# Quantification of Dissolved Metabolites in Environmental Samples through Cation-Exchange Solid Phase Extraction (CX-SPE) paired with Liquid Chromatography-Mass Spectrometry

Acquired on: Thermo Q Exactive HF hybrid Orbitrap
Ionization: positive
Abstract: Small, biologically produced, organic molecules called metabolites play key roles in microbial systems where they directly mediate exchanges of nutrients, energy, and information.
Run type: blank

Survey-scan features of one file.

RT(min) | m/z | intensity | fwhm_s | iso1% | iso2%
2.27 | 380.173 | 1.3e5 | 8 | - | -
2.30 | 253.128 | 1.3e5 | 6 | - | -
2.32 | 171.113 | 2.2e6 | 567 | 9 | -
2.32 | 110.072 | 3.1e5 | 40 | - | -
2.33 | 95.061 | 2.7e6 | 132 | - | -
2.33 | 125.071 | 2.6e5 | 40 | - | -
2.33 | 109.076 | 2.1e5 | 123 | - | -
2.33 | 225.207 | 1.9e5 | 58 | - | -
2.37 | 62.982 | 1.4e5 | 177 | - | -
2.40 | 75.056 | 3.2e5 | 221 | - | -
2.49 | 172.076 | 5.7e5 | 29 | - | -
2.55 | 96.045 | 3.3e5 | 12 | 7 | -
2.55 | 340.083 | 2.5e5 | 675 | - | -
2.59 | 89.071 | 1.4e5 | 17 | - | -
2.62 | 130.159 | 2.4e5 | 62 | - | -
2.62 | 128.954 | 2.0e5 | 172 | - | -
2.73 | 105.045 | 1.4e5 | 12 | - | -
2.90 | 144.982 | 2.3e6 | 10 | 4 | 42
2.90 | 411.989 | 9.3e5 | 15 | 8 | 45
2.90 | 162.009 | 5.7e5 | 11 | 4 | 45
2.90 | 233.915 | 4.4e5 | 7 | 7 | 80
2.90 | 353.936 | 3.8e5 | 13 | - | -
2.90 | 250.941 | 3.3e5 | 8 | - | -
2.90 | 252.939 | 2.9e5 | 7 | - | -
2.90 | 97.040 | 2.3e5 | 14 | - | -
2.90 | 370.962 | 2.2e5 | 13 | - | -
2.90 | 397.973 | 2.1e5 | 14 | - | -
2.90 | 355.934 | 1.6e5 | 14 | - | -
2.90 | 179.035 | 1.4e5 | 10 | - | -
2.92 | 429.015 | 8.5e5 | 15 | 7 | 46
2.92 | 456.026 | 3.6e5 | 16 | 9 | 45
2.95 | 96.045 | 3.1e5 | 17 | 6 | -
3.07 | 130.086 | 2.0e5 | 32 | - | -
3.17 | 105.045 | 1.3e5 | 6 | - | -
3.28 | 81.045 | 2.0e5 | 12 | - | -
3.34 | 124.039 | 4.5e5 | 43 | - | -
3.39 | 105.045 | 1.3e5 | 8 | - | -
3.40 | 274.274 | 1.9e5 | 516 | - | -
3.44 | 100.076 | 2.6e5 | 38 | 9 | -
3.59 | 85.077 | 6.3e5 | 4 | - | -
3.59 | 98.072 | 3.3e5 | 102 | - | -
3.59 | 103.087 | 2.2e5 | 4 | - | -
3.63 | 171.084 | 2.4e6 | 18 | 7 | -
3.63 | 153.074 | 1.6e6 | 18 | 9 | -
3.63 | 170.100 | 1.4e5 | 20 | - | -
3.66 | 87.056 | 2.5e5 | 71 | - | -
3.73 | 172.091 | 1.4e5 | 12 | - | -
3.86 | 98.060 | 1.5e5 | 20 | - | -
3.88 | 75.056 | 3.0e5 | 306 | - | -
3.91 | 111.092 | 3.4e5 | 7 | - | -
3.91 | 150.112 | 3.0e5 | 6 | - | -
3.91 | 114.092 | 2.0e5 | 340 | 10 | -
3.96 | 116.071 | 2.3e6 | 19 | 5 | -
4.14 | 91.030 | 3.3e5 | 441 | - | -
4.14 | 100.076 | 2.6e5 | 347 | - | -
4.21 | 110.060 | 1.6e5 | 24 | - | -
4.40 | 309.041 | 2.6e6 | 389 | - | -
4.40 | 130.159 | 2.4e5 | 74 | - | -
4.40 | 444.379 | 1.8e5 | 425 | - | -
4.46 | 441.270 | 1.9e5 | 381 | - | -
4.47 | 105.045 | 1.3e5 | 42 | - | -
4.58 | 367.094 | 1.3e7 | 697 | - | -
4.58 | 81.045 | 2.2e5 | 78 | - | -
4.60 | 276.196 | 2.0e5 | 504 | - | -
4.65 | 368.098 | 7.2e5 | 697 | - | -
4.66 | 112.062 | 2.2e5 | 13 | - | -
4.66 | 383.153 | 2.0e5 | 34 | 18 | -
4.77 | 87.056 | 2.3e5 | 44 | - | -
4.81 | 81.045 | 2.0e5 | 17 | - | -
4.90 | 274.092 | 1.4e5 | 28 | - | -
4.92 | 72.081 | 2.8e5 | 4 | - | -
4.95 | 273.089 | 1.2e6 | 28 | - | -
4.95 | 130.159 | 2.3e5 | 67 | - | -
4.95 | 105.045 | 1.3e5 | 7 | - | -
5.09 | 72.081 | 2.5e5 | 26 | - | -
5.10 | 96.045 | 8.4e6 | 17 | 5 | -
5.13 | 107.967 | 4.2e5 | 18 | - | -
5.15 | 268.014 | 1.4e5 | 441 | - | -
5.15 | 530.142 | 1.3e5 | 22 | - | -
5.20 | 250.988 | 2.4e6 | 477 | - | -
5.20 | 117.114 | 8.0e5 | 19 | 5 | -
5.20 | 180.109 | 5.3e5 | 18 | - | -
5.20 | 319.054 | 3.4e5 | 21 | 8 | -
5.20 | 383.217 | 3.1e5 | 462 | - | -
5.20 | 257.153 | 1.9e5 | 14 | - | -
5.20 | 404.032 | 1.4e5 | 19 | - | -
5.23 | 93.022 | 1.9e5 | 89 | - | -
5.23 | 105.045 | 1.3e5 | 22 | - | -
5.40 | 174.136 | 1.9e5 | 19 | 11 | -
5.45 | 81.045 | 2.0e5 | 44 | - | -
5.59 | 72.081 | 2.3e5 | 9 | - | -
5.68 | 72.081 | 2.1e5 | 15 | - | -
5.84 | 101.071 | 1.6e5 | 45 | - | -
5.91 | 130.159 | 2.3e5 | 7 | - | -
6.10 | 105.045 | 1.3e5 | 14 | - | -
6.11 | 93.041 | 1.7e5 | 170 | - | -
6.33 | 81.045 | 2.0e5 | 64 | - | -
6.36 | 72.081 | 2.8e5 | 44 | 6 | -
6.40 | 61.040 | 2.4e5 | 17 | - | -
6.51 | 130.159 | 2.4e5 | 135 | - | -
6.63 | 93.022 | 1.6e5 | 14 | - | -
6.73 | 225.207 | 1.8e5 | 140 | - | -
6.76 | 457.068 | 1.4e5 | 13 | 16 | -
6.77 | 245.981 | 1.3e5 | 12 | - | -
6.99 | 73.077 | 4.1e5 | 10 | - | -
6.99 | 87.092 | 3.8e5 | 4 | - | -
6.99 | 98.072 | 3.7e5 | 12 | - | -
6.99 | 97.076 | 3.5e5 | 11 | - | -
6.99 | 111.092 | 3.5e5 | 11 | - | -
6.99 | 101.071 | 3.4e5 | 12 | - | -
6.99 | 85.077 | 1.4e5 | 11 | - | -
7.03 | 72.081 | 2.7e5 | 33 | - | -
7.03 | 96.064 | 1.5e5 | 215 | - | -
7.18 | 72.081 | 2.6e5 | 27 | - | -
7.23 | 127.073 | 2.1e5 | 38 | - | -
7.28 | 60.045 | 3.5e5 | 76 | - | -
7.31 | 213.094 | 1.4e5 | 6 | - | -
7.46 | 60.045 | 4.4e5 | 12 | - | -
7.48 | 81.045 | 2.0e5 | 230 | - | -
7.51 | 212.095 | 3.2e7 | 632 | - | -
7.51 | 213.123 | 4.1e5 | 216 | 13 | -
7.51 | 214.099 | 2.6e5 | 503 | - | -
7.52 | 105.045 | 1.4e5 | 20 | - | -
7.59 | 60.058 | 3.9e5 | 99 | - | -
7.62 | 181.011 | 8.2e7 | 17 | 3 | -
7.63 | 213.098 | 2.4e6 | 632 | - | -
7.63 | 180.008 | 1.4e6 | 17 | - | -
7.63 | 239.064 | 1.2e6 | 17 | 5 | -
7.63 | 119.991 | 1.6e5 | 19 | - | -
7.63 | 165.988 | 1.4e5 | 16 | - | -
7.68 | 213.094 | 1.5e5 | 24 | - | -
7.68 | 93.041 | 1.4e5 | 9 | - | -
7.73 | 87.092 | 4.3e5 | 3 | - | -
7.73 | 111.092 | 3.3e5 | 5 | - | -
7.73 | 159.076 | 1.6e5 | 507 | - | -
7.73 | 140.082 | 1.3e5 | 4 | - | -
7.74 | 72.081 | 2.2e5 | 33 | - | -
7.85 | 87.056 | 2.5e5 | 213 | - | -
7.85 | 93.041 | 1.5e5 | 307 | - | -
8.07 | 60.045 | 5.3e5 | 35 | - | -
8.15 | 139.050 | 1.9e5 | 8 | 10 | -
8.18 | 128.954 | 2.5e5 | 87 | - | -
8.24 | 111.092 | 2.0e7 | 4 | - | -
8.24 | 87.092 | 1.7e7 | 4 | - | -
8.24 | 181.011 | 1.2e7 | 4 | 3 | -
8.24 | 112.087 | 9.2e6 | 4 | 5 | -
8.24 | 97.076 | 9.1e6 | 4 | - | -
8.24 | 101.071 | 7.8e6 | 4 | - | -
8.24 | 113.108 | 6.1e6 | 4 | - | -
8.24 | 98.072 | 4.6e6 | 4 | - | -
8.24 | 124.087 | 4.5e6 | 4 | 6 | -
8.24 | 73.077 | 3.9e6 | 4 | - | -
8.24 | 186.124 | 3.5e6 | 4 | 7 | -
8.24 | 129.102 | 3.1e6 | 4 | - | -
8.24 | 85.077 | 2.9e6 | 4 | - | -
8.24 | 126.103 | 2.9e6 | 4 | - | -
8.24 | 154.097 | 2.2e6 | 5 | - | -
8.24 | 140.082 | 2.0e6 | 4 | - | -
8.24 | 110.072 | 2.0e6 | 4 | - | -
8.24 | 122.071 | 1.9e6 | 4 | - | -
8.24 | 136.087 | 1.9e6 | 4 | - | -
8.24 | 99.092 | 1.8e6 | 4 | - | -
8.24 | 137.082 | 1.8e6 | 4 | - | -
8.24 | 115.087 | 1.7e6 | 4 | - | -
8.24 | 151.098 | 1.7e6 | 4 | - | -
8.24 | 163.098 | 1.6e6 | 4 | - | -
8.24 | 165.113 | 1.6e6 | 4 | - | -
8.24 | 109.076 | 1.5e6 | 4 | - | -
8.24 | 168.113 | 1.4e6 | 4 | - | -
8.24 | 138.103 | 1.4e6 | 4 | - | -
8.24 | 150.103 | 1.4e6 | 4 | - | -
8.24 | 127.087 | 1.3e6 | 4 | - | -
8.24 | 123.067 | 1.1e6 | 5 | - | -
8.24 | 103.087 | 1.1e6 | 4 | - | -
8.24 | 190.109 | 1.0e6 | 4 | - | -
8.24 | 139.098 | 9.9e5 | 5 | - | -
8.24 | 178.109 | 9.7e5 | 4 | - | -
8.24 | 175.098 | 9.5e5 | 4 | - | -
8.24 | 113.071 | 9.3e5 | 4 | - | -
8.24 | 125.107 | 9.3e5 | 4 | - | -
8.24 | 167.093 | 9.2e5 | 6 | - | -
8.24 | 149.082 | 8.9e5 | 4 | - | -
8.24 | 102.067 | 8.9e5 | 4 | - | -
8.24 | 140.118 | 8.8e5 | 4 | - | -
8.24 | 148.087 | 8.4e5 | 4 | - | -
8.24 | 164.093 | 8.4e5 | 6 | - | -
8.24 | 125.071 | 8.1e5 | 4 | - | -
8.24 | 142.097 | 7.8e5 | 4 | - | -
8.24 | 145.097 | 7.8e5 | 4 | - | -
8.24 | 166.097 | 7.5e5 | 4 | - | -
8.24 | 126.066 | 7.3e5 | 4 | - | -
8.24 | 143.118 | 7.3e5 | 5 | - | -
8.24 | 141.102 | 6.8e5 | 5 | - | -
8.24 | 128.082 | 6.7e5 | 4 | - | -
8.24 | 100.087 | 6.7e5 | 5 | - | -
8.24 | 202.109 | 6.6e5 | 6 | - | -
8.24 | 195.124 | 6.5e5 | 4 | - | -
8.24 | 139.087 | 6.2e5 | 4 | - | -
8.24 | 139.123 | 5.5e5 | 4 | - | -
8.24 | 131.082 | 5.3e5 | 4 | - | -
8.24 | 152.082 | 5.2e5 | 4 | - | -
8.24 | 99.056 | 5.2e5 | 4 | - | -
8.24 | 123.092 | 4.8e5 | 4 | - | -
8.24 | 153.102 | 4.6e5 | 5 | - | -
8.24 | 156.077 | 4.6e5 | 4 | - | -
8.24 | 117.066 | 4.4e5 | 4 | - | -
8.24 | 114.066 | 4.3e5 | 4 | - | -
8.24 | 138.066 | 4.1e5 | 4 | - | -
8.24 | 189.113 | 4.1e5 | 4 | - | -
8.24 | 162.103 | 4.1e5 | 5 | - | -
8.24 | 184.108 | 4.0e5 | 5 | - | -
8.24 | 141.113 | 4.0e5 | 5 | - | -
8.24 | 134.071 | 3.6e5 | 8 | - | -
8.24 | 108.056 | 3.6e5 | 7 | - | -
8.24 | 153.077 | 3.6e5 | 4 | - | -
8.24 | 232.119 | 3.5e5 | 4 | - | -
8.24 | 198.124 | 3.3e5 | 4 | - | -
8.24 | 84.056 | 3.3e5 | 4 | - | -
8.24 | 143.081 | 3.1e5 | 4 | - | -
8.24 | 89.071 | 3.0e5 | 4 | - | -
8.24 | 231.134 | 2.9e5 | 15 | - | -
8.24 | 195.088 | 2.9e5 | 5 | - | -
8.24 | 230.140 | 2.9e5 | 4 | - | -
8.24 | 157.097 | 2.7e5 | 4 | - | -
8.24 | 137.107 | 2.6e5 | 6 | - | -
8.24 | 100.051 | 2.6e5 | 5 | - | -
8.24 | 246.134 | 2.5e5 | 5 | - | -
8.24 | 239.065 | 2.5e5 | 5 | - | -
8.24 | 229.119 | 2.4e5 | 4 | - | -
8.24 | 228.124 | 2.4e5 | 4 | - | -
8.24 | 96.045 | 2.3e5 | 4 | - | -
8.24 | 273.146 | 2.3e5 | 4 | - | -
8.24 | 168.069 | 2.3e5 | 4 | - | -
8.24 | 121.076 | 2.2e5 | 5 | - | -
8.24 | 123.055 | 2.1e5 | 5 | - | -
8.24 | 96.056 | 2.1e5 | 4 | - | -
8.24 | 141.066 | 2.1e5 | 6 | - | -
8.24 | 155.081 | 2.0e5 | 5 | - | -
8.24 | 245.114 | 2.0e5 | 8 | - | -
8.24 | 257.150 | 2.0e5 | 8 | - | -
8.24 | 239.149 | 1.9e5 | 4 | - | -
8.24 | 144.077 | 1.9e5 | 4 | - | -
8.24 | 252.145 | 1.9e5 | 6 | - | -
8.24 | 157.134 | 1.9e5 | 8 | - | -
8.24 | 160.108 | 1.8e5 | 4 | - | -
8.24 | 215.104 | 1.5e5 | 4 | - | -
8.24 | 94.066 | 1.5e5 | 4 | - | -
8.24 | 245.150 | 1.5e5 | 5 | - | -
8.24 | 217.108 | 1.5e5 | 8 | - | -
8.24 | 226.122 | 1.4e5 | 4 | - | -
8.24 | 107.061 | 1.3e5 | 4 | - | -
8.26 | 60.045 | 5.4e5 | 7 | - | -
8.37 | 199.037 | 1.7e5 | 9 | - | -
8.37 | 197.039 | 1.6e5 | 9 | - | -
8.46 | 60.045 | 5.8e5 | 14 | - | -
8.56 | 60.045 | 6.1e5 | 4 | - | -
8.57 | 445.165 | 1.5e6 | 178 | 16 | 8
8.57 | 235.080 | 4.1e5 | 240 | - | -
8.57 | 339.621 | 1.7e5 | 186 | - | -
8.65 | 60.045 | 6.3e5 | 10 | - | -
8.70 | 128.954 | 2.9e5 | 21 | - | -
8.70 | 271.152 | 1.6e5 | 240 | - | -
8.81 | 128.953 | 2.9e5 | 8 | - | -
8.84 | 122.081 | 1.3e6 | 11 | 4 | -
8.84 | 95.024 | 1.6e5 | 543 | - | -
9.06 | 270.148 | 1.5e6 | 258 | - | -
9.06 | 236.073 | 2.7e5 | 239 | - | -
9.06 | 87.056 | 2.3e5 | 31 | - | -
9.08 | 128.954 | 3.0e5 | 24 | - | -
9.23 | 104.071 | 1.1e6 | 261 | 5 | -
9.23 | 153.090 | 2.2e5 | 15 | - | -
9.26 | 117.114 | 3.4e5 | 176 | - | -
9.26 | 292.035 | 2.2e5 | 67 | 9 | 36
9.26 | 503.123 | 1.6e5 | 57 | - | -
9.28 | 116.071 | 2.0e5 | 11 | - | -
9.39 | 194.117 | 4.5e5 | 74 | - | -
9.47 | 60.058 | 4.4e5 | 14 | - | -
9.52 | 234.077 | 5.5e6 | 240 | - | -
9.52 | 250.051 | 7.6e5 | 151 | - | -
9.82 | 212.033 | 1.5e5 | 349 | - | -
9.88 | 60.058 | 4.7e5 | 22 | - | -
9.99 | 412.390 | 2.8e5 | 4 | - | -
9.99 | 405.199 | 1.9e5 | 290 | 24 | -
10.01 | 87.092 | 2.6e7 | 3 | - | -
10.01 | 111.092 | 1.5e7 | 4 | - | -
10.01 | 73.077 | 1.2e7 | 3 | 3 | -
10.01 | 97.076 | 8.3e6 | 4 | 5 | -
10.01 | 112.087 | 8.0e6 | 4 | 6 | -
10.01 | 181.011 | 7.4e6 | 4 | - | -
10.01 | 101.071 | 7.0e6 | 4 | 4 | -
10.01 | 113.108 | 6.0e6 | 4 | - | -
10.01 | 85.077 | 4.9e6 | 4 | - | -
10.01 | 98.072 | 4.4e6 | 4 | - | -
10.01 | 124.087 | 3.2e6 | 4 | 5 | -
10.01 | 83.061 | 2.8e6 | 7 | 5 | -
10.01 | 126.103 | 2.7e6 | 4 | 5 | -
10.01 | 129.102 | 2.6e6 | 4 | - | -
10.01 | 186.124 | 2.3e6 | 4 | 10 | -
10.01 | 130.098 | 2.1e6 | 3 | - | -
10.01 | 99.092 | 2.1e6 | 4 | - | -
10.01 | 115.087 | 1.7e6 | 4 | - | -
10.01 | 140.082 | 1.6e6 | 4 | - | -
10.01 | 110.072 | 1.5e6 | 4 | 5 | 7
10.01 | 154.097 | 1.5e6 | 4 | - | -
10.01 | 103.087 | 1.4e6 | 4 | - | -
10.01 | 109.076 | 1.3e6 | 4 | - | -
10.01 | 127.087 | 1.3e6 | 4 | - | -
10.01 | 102.067 | 1.3e6 | 4 | - | -
10.01 | 136.087 | 1.2e6 | 4 | - | -
10.01 | 137.082 | 1.2e6 | 6 | - | -
10.01 | 138.103 | 1.1e6 | 4 | - | -
10.01 | 151.098 | 1.1e6 | 4 | - | -
10.01 | 122.071 | 1.1e6 | 4 | - | -
10.01 | 165.113 | 1.1e6 | 4 | - | -
10.01 | 150.102 | 1.1e6 | 4 | - | -
10.01 | 168.113 | 1.1e6 | 4 | - | -
10.01 | 101.108 | 1.1e6 | 4 | - | -
10.01 | 153.113 | 1.0e6 | 3 | - | -
10.01 | 163.098 | 1.0e6 | 4 | - | -
10.01 | 169.108 | 9.8e5 | 3 | - | -
10.01 | 117.102 | 8.6e5 | 5 | - | -
10.01 | 113.071 | 8.3e5 | 4 | - | -
10.01 | 139.098 | 8.1e5 | 5 | - | -
10.01 | 125.082 | 8.0e5 | 4 | - | -
10.01 | 100.087 | 8.0e5 | 4 | - | -
10.01 | 140.118 | 8.0e5 | 4 | - | -
10.01 | 145.097 | 7.9e5 | 4 | - | -
10.01 | 118.086 | 7.9e5 | 174 | - | -
10.01 | 116.082 | 7.8e5 | 3 | - | -
10.01 | 142.097 | 7.7e5 | 4 | - | -
10.01 | 123.067 | 7.5e5 | 3 | - | -
10.01 | 152.118 | 7.2e5 | 3 | - | -
10.01 | 155.093 | 7.0e5 | 3 | - | -
10.01 | 149.082 | 6.9e5 | 4 | - | -
10.01 | 183.124 | 6.6e5 | 3 | - | -
10.01 | 178.109 | 6.4e5 | 3 | - | -
10.01 | 131.082 | 6.3e5 | 4 | - | -
10.01 | 125.107 | 6.3e5 | 4 | - | -
10.01 | 167.093 | 6.0e5 | 5 | - | -
10.01 | 141.102 | 6.0e5 | 4 | - | -
10.01 | 126.066 | 5.9e5 | 4 | - | -
10.01 | 125.071 | 5.9e5 | 4 | - | -
10.01 | 190.109 | 5.8e5 | 4 | - | -
10.01 | 143.118 | 5.7e5 | 4 | - | -
10.01 | 164.093 | 5.7e5 | 3 | - | -
10.01 | 117.066 | 5.5e5 | 4 | - | -
10.01 | 148.087 | 5.4e5 | 4 | - | -
10.01 | 128.082 | 5.4e5 | 4 | - | -
10.01 | 175.098 | 5.3e5 | 4 | - | -
10.01 | 170.129 | 5.3e5 | 3 | - | -
10.01 | 208.119 | 5.2e5 | 3 | - | -
10.01 | 99.067 | 5.0e5 | 3 | - | -
10.01 | 166.097 | 5.0e5 | 4 | - | -
10.01 | 179.093 | 5.0e5 | 3 | - | -
10.01 | 193.108 | 5.0e5 | 3 | - | -
10.01 | 177.113 | 4.9e5 | 3 | - | -
10.01 | 99.056 | 4.9e5 | 4 | - | -
10.01 | 89.071 | 4.8e5 | 4 | - | -
10.01 | 194.104 | 4.7e5 | 3 | - | -
10.01 | 167.129 | 4.7e5 | 3 | - | -
10.01 | 195.124 | 4.7e5 | 4 | - | -
10.01 | 157.108 | 4.7e5 | 3 | - | -
10.01 | 84.056 | 4.6e5 | 4 | - | -
10.01 | 139.087 | 4.5e5 | 4 | - | -
10.01 | 202.109 | 4.4e5 | 4 | - | -
10.01 | 170.092 | 4.4e5 | 3 | - | -
10.01 | 152.082 | 4.1e5 | 4 | - | -
10.01 | 88.087 | 4.0e5 | 3 | - | -
10.01 | 182.129 | 4.0e5 | 3 | - | -
10.01 | 196.119 | 3.9e5 | 3 | - | -
10.01 | 141.077 | 3.9e5 | 3 | - | -
10.01 | 114.066 | 3.9e5 | 4 | - | -
10.01 | 217.120 | 3.8e5 | 3 | - | -
10.01 | 207.124 | 3.8e5 | 4 | - | -
10.01 | 192.124 | 3.8e5 | 3 | - | -
10.01 | 123.092 | 3.6e5 | 4 | - | -
10.01 | 220.119 | 3.6e5 | 3 | - | -
10.01 | 139.123 | 3.6e5 | 4 | - | -
10.01 | 206.104 | 3.5e5 | 3 | - | -
10.01 | 156.077 | 3.5e5 | 4 | - | -
10.01 | 197.140 | 3.5e5 | 3 | - | -
10.01 | 86.061 | 3.4e5 | 11 | - | -
10.01 | 172.108 | 3.4e5 | 3 | - | -
10.01 | 165.077 | 3.3e5 | 3 | - | -
10.01 | 184.108 | 3.2e5 | 5 | - | -
10.01 | 222.135 | 3.2e5 | 3 | - | -
10.01 | 205.109 | 3.2e5 | 3 | - | -
10.01 | 100.051 | 3.2e5 | 6 | - | -
10.01 | 70.066 | 3.2e5 | 4 | - | -
10.01 | 164.118 | 3.1e5 | 3 | - | -
10.01 | 204.124 | 3.0e5 | 3 | - | -
10.01 | 141.113 | 3.0e5 | 4 | - | -
10.01 | 180.113 | 3.0e5 | 3 | - | -
10.01 | 194.140 | 3.0e5 | 3 | - | -
10.01 | 189.113 | 2.9e5 | 4 | - | -
10.01 | 138.066 | 2.9e5 | 4 | - | -
10.01 | 211.119 | 2.8e5 | 3 | - | -
10.01 | 179.129 | 2.8e5 | 3 | - | -
10.01 | 153.102 | 2.8e5 | 4 | - | -
10.01 | 216.124 | 2.7e5 | 3 | - | -
